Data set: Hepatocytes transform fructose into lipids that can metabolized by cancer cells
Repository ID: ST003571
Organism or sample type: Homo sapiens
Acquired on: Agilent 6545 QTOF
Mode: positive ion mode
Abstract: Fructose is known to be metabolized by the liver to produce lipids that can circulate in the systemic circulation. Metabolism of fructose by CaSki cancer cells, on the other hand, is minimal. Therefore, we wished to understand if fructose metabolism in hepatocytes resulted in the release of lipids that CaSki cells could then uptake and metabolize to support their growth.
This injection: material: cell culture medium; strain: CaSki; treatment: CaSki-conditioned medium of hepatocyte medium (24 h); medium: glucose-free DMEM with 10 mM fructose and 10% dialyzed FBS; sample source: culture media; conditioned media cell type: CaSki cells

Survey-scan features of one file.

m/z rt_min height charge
281.3 17.05 9.7e2 -
1215.7 17.07 1.2e3 -
282.3 17.08 4.1e4 -
592.6 17.08 3.4e3 1
256.3 17.09 6.6e3 1
265.3 17.09 8.9e2 -
280.3 17.09 4.0e3 -
338.3 17.09 3.2e3 1
284.3 17.09 2.7e3 -
780.6 17.11 9.6e2 1
385.3 17.13 1.6e3 -
304.3 17.14 9.0e2 -
777.5 17.14 8.4e2 1
708.5 17.26 7.5e2 -
760.6 17.37 7.8e2 1
550.6 17.45 1.6e3 -
513.4 17.58 1.7e3 1
497.4 17.58 8.7e2 1
605.3 17.84 1.1e4 1
283.3 17.87 8.5e2 -
764.6 17.98 1.4e3 1
360.4 18.02 1.8e3 1
650.6 18.04 1.3e3 1
585.4 18.04 1.0e3 -
563.5 18.06 8.8e2 -
696.5 18.10 1.2e3 1
529.5 18.11 9.8e2 1
283.3 18.15 8.1e2 -
537.5 18.31 3.3e3 -
638.7 18.32 2.3e3 -
559.5 18.33 4.3e3 -
537.5 18.34 3.9e3 1
575.5 18.34 9.3e2 -
624.6 18.35 4.7e3 1
560.5 18.35 1.9e3 1
639.7 18.36 1.1e3 -
569.5 18.53 1.4e3 1
529.5 18.55 1.5e3 1
585.4 18.55 9.4e2 1
283.3 18.64 8.5e2 -
374.4 18.66 1.4e3 1
753.5 18.77 1.4e3 -
792.6 18.82 1.1e3 1
750.6 18.84 5.1e5 1
764.6 18.84 3.4e5 1
663.5 18.84 1.3e5 1
685.4 18.84 4.4e4 1
680.5 18.84 2.8e4 1
778.6 18.84 2.0e4 1
1347.9 18.84 9.4e3 1
736.5 18.84 5.0e3 1
1342.9 18.84 2.7e3 1
707.5 18.84 6.3e3 1
701.4 18.84 5.0e3 1
1363.9 18.84 1.3e3 1
721.5 18.85 1.8e3 1
703.4 18.87 8.8e2 -
766.6 19.02 1.3e3 -
512.4 19.14 3.2e3 1
227.0 19.20 8.8e2 -
283.3 19.30 7.7e2 -
587.5 19.47 4.4e3 1
666.7 19.47 2.1e3 1
652.7 19.48 4.6e3 1
565.6 19.48 3.8e3 1
283.3 19.64 8.7e2 -
591.5 19.73 8.3e2 -
684.2 19.87 1.3e3 -
283.3 19.92 8.5e2 -
548.5 19.99 3.3e5 1
569.4 19.99 1.9e4 1
419.4 19.99 1.8e4 1
163.1 19.99 4.9e3 1
402.4 19.99 4.0e3 1
219.2 19.99 2.6e3 -
575.5 19.99 1.1e3 1
475.4 20.00 5.1e4 1
553.5 20.00 2.3e4 1
531.5 20.00 4.4e3 1
167.1 20.00 1.7e3 -
205.1 20.00 1.3e3 -
572.4 20.00 9.6e2 -
283.3 20.21 7.9e2 -
529.5 20.38 2.6e3 1
615.6 20.44 1.3e3 -
593.6 20.44 7.6e2 -
680.7 20.45 1.2e3 1
671.5 20.59 1.2e3 -
283.3 20.60 9.1e2 -
619.5 20.65 1.3e3 -
760.2 20.76 2.0e3 1
758.2 20.77 3.3e3 1
283.3 20.88 8.1e2 -
283.3 20.93 7.8e2 -
576.5 20.98 7.7e2 -
705.5 21.07 1.5e3 1
722.5 21.07 7.6e2 1
792.6 21.08 9.3e3 1
807.6 21.08 2.9e3 -
806.6 21.11 5.0e3 -
727.5 21.11 1.5e3 1
808.6 21.12 8.6e2 -
283.3 21.15 8.0e2 -
727.6 21.21 8.9e2 -
749.5 21.22 1.3e3 -
283.3 21.30 8.8e2 -
820.6 21.32 8.2e2 1
703.6 21.32 1.3e3 1
647.5 21.35 1.5e4 1
647.6 21.43 1.1e3 1
832.2 21.48 4.9e3 1
859.3 21.48 2.2e3 1
861.3 21.48 1.7e3 1
283.3 21.83 8.0e2 -
906.3 22.04 1.8e3 -
934.3 22.04 1.5e3 1
933.3 22.05 1.6e3 -
711.6 22.05 1.2e3 1
907.3 22.06 1.6e3 1
687.6 22.24 7.8e2 1
679.6 22.30 1.0e3 1
757.6 22.31 1.3e3 1
735.6 22.32 1.7e3 1
283.3 22.43 8.9e2 -
750.7 22.49 1.9e3 1
685.6 22.49 9.7e2 1
1008.3 22.49 9.4e2 1
764.7 22.49 8.6e2 1
1007.3 22.50 9.2e2 -
980.3 22.50 8.0e2 1
283.3 22.58 8.1e2 -
689.6 22.59 7.8e2 1
383.3 22.67 1.9e3 1
283.3 22.75 1.0e3 -
766.7 22.75 8.3e2 -
752.7 22.77 2.9e3 1
752.7 22.80 3.1e3 1
687.6 22.80 1.7e3 1
766.7 22.80 1.3e3 -
1081.3 22.87 1.0e3 1
1055.3 22.87 8.6e2 1
283.3 22.92 9.6e2 -
1156.3 23.16 9.6e2 1
752.7 23.17 9.5e2 -
1155.3 23.17 8.2e2 -
283.3 23.32 1.1e3 -
1230.3 23.39 7.7e2 1
283.3 23.41 1.0e3 -
872.8 23.42 8.8e2 -
922.8 23.48 7.7e2 1
283.3 23.49 1.1e3 -
283.3 23.61 9.6e2 -
515.4 23.62 7.8e2 -
898.8 23.64 8.2e2 -
283.3 23.66 1.0e3 -
1143.0 23.67 1.3e3 1
822.8 23.69 1.7e3 1
892.8 23.69 9.9e2 1
918.8 23.69 1.2e3 1
848.8 23.70 3.0e3 1
853.7 23.71 1.3e3 1
283.3 23.72 1.0e3 -
944.9 23.73 1.1e3 1
879.7 23.73 8.8e2 1
874.8 23.74 2.4e3 1
283.3 23.84 1.1e3 -
876.8 23.98 3.1e3 1
850.8 23.98 3.3e3 1
855.7 23.98 1.3e3 1
824.8 23.98 9.2e2 1
283.3 23.99 1.0e3 -
920.9 24.00 2.2e3 1
876.8 24.01 4.0e3 1
946.9 24.01 2.1e3 1
902.8 24.01 1.4e3 1
881.8 24.01 1.2e3 1
283.3 24.06 8.4e2 -
369.4 24.08 1.1e3 -
714.6 24.09 1.8e3 1
283.3 24.16 1.3e3 -
283.3 24.23 1.1e3 -
695.6 24.27 1.7e3 1
690.6 24.28 1.1e4 1
369.4 24.28 8.6e3 1
878.8 24.28 1.3e3 1
948.9 24.28 1.2e3 1
283.3 24.28 1.1e3 -
904.8 24.28 1.2e3 1
974.9 24.28 8.3e2 1
515.4 24.42 1.0e3 -
283.3 24.45 1.2e3 -
640.6 24.47 1.1e3 1
369.4 24.48 1.2e4 1
283.3 24.49 1.1e3 -
666.6 24.50 7.3e3 1
671.6 24.50 1.1e3 1
692.6 24.52 1.6e3 1
515.4 24.59 1.2e3 -
515.4 24.71 1.5e3 -
515.4 24.76 1.0e3 -
668.6 24.80 1.5e4 1
283.3 24.80 1.5e3 -
1324.2 24.80 1.4e3 1
1020.0 24.80 1.1e3 1
369.4 24.81 3.7e4 1
1298.2 24.81 1.0e3 1
642.6 24.85 1.2e3 1
515.4 24.96 1.4e3 -
515.4 25.03 1.5e3 -
283.3 25.06 1.6e3 -
862.9 25.07 7.7e2 -
515.4 25.08 1.6e3 -
529.4 25.09 8.0e2 -
515.4 25.11 1.7e3 -
369.4 25.14 1.1e3 1
515.4 25.17 1.3e3 -
890.9 25.27 3.0e3 1
283.3 25.27 1.1e3 -
515.4 25.29 1.6e3 -
283.3 25.44 1.4e3 -
515.4 25.55 1.5e3 -
283.3 25.55 1.2e3 -
515.4 25.61 1.5e3 -
283.3 25.72 1.3e3 -
515.4 25.84 1.3e3 -
283.3 25.84 1.1e3 -
515.4 25.88 1.6e3 -
283.3 25.91 1.0e3 -
283.3 26.07 9.5e2 -
515.4 26.13 1.3e3 -
515.4 26.16 1.3e3 -
283.3 26.31 1.0e3 -
515.4 26.51 1.5e3 -
283.3 26.51 8.6e2 -
283.3 26.56 1.1e3 -
283.3 26.58 9.4e2 -
515.4 26.65 1.4e3 -
515.4 26.84 1.4e3 -
283.3 26.91 1.1e3 -
515.4 26.95 1.2e3 -
